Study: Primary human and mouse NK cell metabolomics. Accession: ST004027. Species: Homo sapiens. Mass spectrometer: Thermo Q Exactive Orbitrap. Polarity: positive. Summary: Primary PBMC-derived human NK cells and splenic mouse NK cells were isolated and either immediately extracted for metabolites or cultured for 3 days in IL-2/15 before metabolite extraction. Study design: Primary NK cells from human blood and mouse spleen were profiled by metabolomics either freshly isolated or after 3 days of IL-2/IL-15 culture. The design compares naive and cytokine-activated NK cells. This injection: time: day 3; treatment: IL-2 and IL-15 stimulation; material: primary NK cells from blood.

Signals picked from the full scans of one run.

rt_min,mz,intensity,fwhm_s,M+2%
9.49,100.040,1.6e4,449,-
9.49,291.154,1.3e4,51,-
9.49,108.081,1.1e4,114,-
9.49,168.096,9.1e3,61,-
9.49,145.069,7.7e3,20,-
9.49,122.096,7.6e3,159,-
9.54,589.043,9.6e4,14,-
9.54,584.087,7.6e4,14,-
9.54,198.185,1.4e4,104,-
9.54,173.132,1.3e4,162,-
9.54,112.116,1.3e4,37,-
9.54,124.087,1.1e4,159,-
9.54,122.081,8.8e3,94,-
9.54,124.076,7.3e3,74,-
9.54,96.045,7.3e3,20,-
9.54,108.045,6.8e3,17,-
9.60,422.035,4.4e4,20,-
9.60,201.983,4.3e4,13,-
9.60,426.990,4.3e4,17,-
9.60,233.124,2.9e4,13,-
9.60,227.183,9.9e3,97,-
9.60,175.119,8.6e3,58,-
9.60,391.173,8.1e3,40,-
9.60,99.044,7.5e3,54,-
9.60,364.094,6.7e3,30,-
9.60,152.070,6.6e3,51,-
9.66,134.117,9.5e4,17,-
9.66,152.056,8.8e4,17,-
9.66,617.696,6.6e4,20,-
9.66,100.112,5.3e4,20,-
9.66,88.040,4.8e4,17,-
9.66,618.448,4.7e4,17,-
9.66,823.593,4.1e4,27,-
9.66,335.217,3.9e4,20,-
9.66,386.046,3.6e4,14,-
9.66,988.310,3.4e4,20,-
9.66,706.654,2.9e4,23,-
9.66,988.112,2.9e4,20,-
9.66,823.425,2.4e4,27,-
9.66,987.909,2.2e4,20,-
9.66,725.924,2.2e4,20,-
9.66,988.512,2.0e4,27,-
9.66,106.086,1.4e4,173,-
9.66,123.080,1.3e4,111,-
9.66,212.075,1.2e4,71,-
9.66,212.118,1.0e4,37,-
9.66,132.065,9.1e3,143,-
9.66,747.904,8.3e3,20,-
9.66,83.086,7.9e3,20,-
9.66,213.123,7.7e3,48,-
9.66,703.573,7.3e3,20,-
9.66,137.132,7.3e3,71,-
9.71,706.081,1.3e5,23,-
9.71,212.084,1.1e5,87,-
9.71,705.938,1.1e5,20,-
9.71,627.948,1.0e5,20,16
9.71,706.367,9.3e4,23,-
9.71,212.103,8.5e4,90,-
9.71,706.510,7.7e4,17,-
9.71,212.081,4.6e4,37,-
9.71,705.794,4.6e4,23,-
9.71,97.992,4.1e4,333,-
9.71,319.304,3.9e4,84,-
9.71,546.998,3.6e4,13,-
9.71,618.574,2.8e4,20,-
9.71,273.155,2.4e4,24,-
9.71,212.078,2.3e4,44,-
9.71,567.929,1.6e4,20,-
9.71,172.096,1.5e4,97,-
9.71,215.102,1.5e4,41,-
9.71,132.102,1.5e4,97,-
9.71,220.132,1.3e4,166,-
9.71,171.185,1.3e4,37,-
9.71,140.070,1.0e4,166,-
9.71,169.122,8.7e3,156,-
9.71,153.102,8.7e3,27,-
9.71,258.110,8.5e3,34,-
9.71,74.097,8.5e3,51,-
9.71,239.148,7.2e3,27,-
9.77,298.052,1.1e5,13,-
9.77,551.951,1.0e5,24,17
9.77,242.641,4.9e4,16,-
9.77,545.948,4.8e4,20,-
9.77,262.139,4.5e4,14,-
9.77,261.037,4.4e4,10,-
9.77,956.059,4.1e4,13,-
9.77,483.013,3.4e4,17,-
9.77,212.111,2.6e4,40,-
9.77,826.092,1.9e4,20,-
9.77,252.144,1.1e4,125,-
9.77,198.209,9.9e3,51,-
9.77,121.101,9.1e3,139,-
9.77,180.044,8.7e3,20,-
9.77,215.164,8.3e3,67,-
9.77,212.060,8.2e3,16,-
9.77,197.153,7.8e3,135,-
9.77,359.314,7.4e3,40,-
9.77,157.122,6.4e3,44,-
9.77,190.050,6.1e3,47,-
9.82,449.076,1.2e5,17,-
9.82,370.073,9.2e4,14,-
9.82,620.071,8.3e4,23,-
9.82,708.509,7.3e4,23,-
9.82,620.197,7.1e4,20,-
9.82,619.821,7.1e4,23,-
9.82,708.365,6.7e4,20,-
9.82,290.145,5.9e4,14,-
9.82,708.222,4.7e4,23,-
9.82,708.652,4.3e4,23,-
9.82,212.108,4.0e4,87,-
9.82,619.695,3.4e4,20,-
9.82,708.795,3.1e4,24,-
9.82,649.929,2.4e4,24,-
9.82,620.447,2.2e4,20,-
9.82,708.939,1.9e4,20,-
9.82,573.934,1.9e4,20,-
9.82,549.398,1.8e4,20,-
9.82,671.911,1.4e4,24,-
9.82,212.114,1.3e4,48,-
9.82,120.081,1.3e4,107,-
9.82,212.128,1.3e4,27,-
9.82,109.076,1.2e4,166,-
9.82,113.060,1.1e4,163,-
9.82,143.081,1.0e4,162,-
9.82,332.322,9.9e3,33,-
9.82,187.107,9.7e3,100,-
9.82,198.112,8.5e3,58,-
9.82,181.158,8.4e3,37,-
9.82,171.076,8.1e3,64,-
9.82,113.109,7.9e3,44,-
9.82,180.101,6.8e3,44,-
9.87,619.946,1.1e5,20,-
9.87,991.510,1.7e4,17,-
9.87,708.079,1.7e4,34,-
9.87,312.325,1.2e4,141,-
9.87,741.059,1.1e4,17,-
9.87,166.086,1.1e4,163,-
9.87,319.905,1.0e4,61,-
9.87,163.148,8.9e3,104,-
9.87,991.311,8.6e3,17,-
9.87,212.063,8.2e3,28,-
9.87,664.783,7.2e3,17,-
9.93,277.102,1.0e5,13,-
9.93,744.081,2.3e4,13,-
9.93,220.925,1.2e4,31,-
9.93,164.008,1.0e4,21,-
9.93,124.938,8.4e3,21,-
9.93,151.096,8.4e3,55,-
9.93,105.074,7.6e3,55,-
9.93,225.123,7.4e3,24,-
9.93,273.144,7.4e3,21,-
9.99,442.146,7.3e4,14,-
9.99,295.093,6.3e4,14,-
9.99,142.948,5.1e4,34,-
9.99,164.930,3.6e4,31,-
9.99,464.128,3.0e4,14,-
9.99,203.052,1.3e4,24,-
9.99,115.964,1.1e4,64,-
9.99,212.033,7.6e3,17,-
9.99,331.147,7.0e3,14,-
9.99,381.296,6.6e3,17,-
9.99,96.064,6.5e3,17,-
10.04,187.000,4.9e4,17,-
10.04,263.087,4.8e4,14,-
10.04,208.982,3.2e4,17,-
10.04,140.995,3.0e4,17,-
10.04,230.964,1.5e4,14,-
10.04,185.990,9.7e3,24,-
10.04,83.015,7.8e3,17,-
10.04,96.958,7.6e3,28,-
10.10,404.024,5.0e4,14,-
10.10,128.953,4.6e4,41,-
10.10,201.972,1.2e4,31,-
10.10,405.198,1.2e4,31,-
10.10,186.944,9.6e3,21,-
10.10,186.912,7.6e3,17,-
10.16,164.128,1.0e5,18,-
10.16,313.063,9.0e4,14,-
10.16,134.045,8.9e4,14,-
10.16,188.175,3.3e4,60,-
10.16,193.094,1.4e4,28,-
10.16,173.136,8.3e3,67,-
10.22,827.753,1.0e5,17,10
10.22,621.819,9.8e4,17,-
10.22,994.106,8.0e4,21,-
10.22,250.050,6.0e4,38,-
10.22,993.103,5.2e4,21,-
10.22,621.943,3.8e4,24,-
10.22,235.080,3.3e4,34,-
10.22,78.881,3.2e4,21,-
10.22,78.897,3.1e4,21,-
10.22,997.897,2.1e4,17,-
10.22,78.865,2.0e4,21,-
10.22,78.913,1.9e4,18,-
10.22,699.496,1.4e4,14,-
10.22,170.117,1.0e4,111,-
10.22,302.916,7.5e3,21,-
10.22,108.045,7.4e3,41,-
10.28,123.040,1.2e5,57,-
10.28,746.096,1.1e5,14,-
